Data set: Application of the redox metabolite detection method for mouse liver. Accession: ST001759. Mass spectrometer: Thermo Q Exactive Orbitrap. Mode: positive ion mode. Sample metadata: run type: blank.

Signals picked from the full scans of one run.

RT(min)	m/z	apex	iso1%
16.27	708.487	2.3e4	-
16.27	408.272	1.9e4	-
16.27	204.123	1.7e4	-
16.27	164.107	1.7e4	-
16.27	202.144	1.2e4	-
16.30	465.376	1.9e4	-
16.30	116.002	1.9e4	-
16.30	172.141	1.6e4	-
16.30	152.071	1.5e4	-
16.32	360.362	1.9e4	-
16.32	143.154	1.8e4	-
16.32	512.415	1.8e4	-
16.32	340.915	1.7e4	-
16.35	230.139	2.2e4	-
16.35	394.352	2.1e4	-
16.35	193.159	1.8e4	-
16.38	300.201	1.9e4	-
16.38	468.389	1.9e4	-
16.38	180.102	1.8e4	-
16.40	374.062	2.5e4	-
16.40	400.254	2.0e4	-
16.40	124.076	1.6e4	-
16.43	166.064	2.1e4	-
16.43	164.128	1.8e4	-
16.43	159.149	1.6e4	-
16.43	294.122	1.6e4	-
16.43	121.076	1.6e4	-
16.45	380.336	2.1e4	-
16.45	344.227	1.9e4	-
16.45	96.044	1.7e4	-
16.45	196.105	1.7e4	-
16.45	155.047	1.6e4	-
16.48	111.117	1.9e4	-
16.48	203.223	1.8e4	-
16.48	210.170	1.8e4	-
16.48	133.101	1.6e4	-
16.48	136.112	1.4e4	-
16.48	103.131	1.4e4	-
16.50	302.869	2.1e4	-
16.50	570.456	1.8e4	-
16.50	162.099	1.5e4	-
16.53	268.190	1.9e4	-
16.53	414.849	1.6e4	-
16.53	312.228	1.4e4	-
16.53	262.143	1.4e4	-
16.53	308.279	1.3e4	-
16.53	200.128	1.2e4	-
16.58	166.098	2.1e4	-
16.58	221.138	1.8e4	-
16.58	359.922	1.7e4	-
16.58	353.917	1.6e4	-
16.60	234.149	2.4e4	-
16.60	222.112	2.4e4	-
16.60	206.139	1.3e4	-
16.63	116.016	2.3e4	-
16.63	247.226	1.8e4	-
16.63	374.856	1.8e4	-
16.63	178.903	1.7e4	-
16.63	194.175	1.7e4	-
16.63	221.074	1.7e4	-
16.63	118.065	1.6e4	-
16.65	179.128	1.7e4	-
16.65	275.258	1.7e4	-
16.65	415.211	1.6e4	-
16.65	292.908	1.6e4	-
16.65	283.225	1.5e4	-
16.65	277.957	1.3e4	-
16.68	195.138	2.0e4	-
16.68	234.134	2.0e4	-
16.68	140.107	1.9e4	-
16.68	111.055	1.9e4	-
16.68	251.164	1.2e4	-
16.70	405.299	2.0e4	-
16.70	339.131	1.7e4	-
16.70	266.914	1.6e4	-
16.70	155.982	1.3e4	-
16.70	273.253	1.2e4	-
16.73	125.038	2.6e4	-
16.73	126.091	2.6e4	-
16.73	251.070	2.4e4	-
16.73	99.055	1.7e4	-
16.75	224.084	2.0e4	-
16.75	300.897	2.0e4	-
16.75	412.850	1.8e4	-
16.75	193.159	1.8e4	-
16.75	154.123	1.6e4	-
16.75	256.175	1.3e4	-
16.80	204.123	1.4e4	-
16.80	144.043	1.4e4	-
16.80	285.200	1.3e4	-
16.83	74.099	2.7e4	-
16.83	194.175	2.4e4	-
16.83	409.183	1.9e4	-
16.83	203.223	1.8e4	-
16.83	337.940	1.8e4	-
16.83	332.162	1.6e4	-
16.83	133.101	1.6e4	-
16.83	164.921	1.4e4	-
16.83	172.141	1.4e4	-
16.83	185.092	1.3e4	-
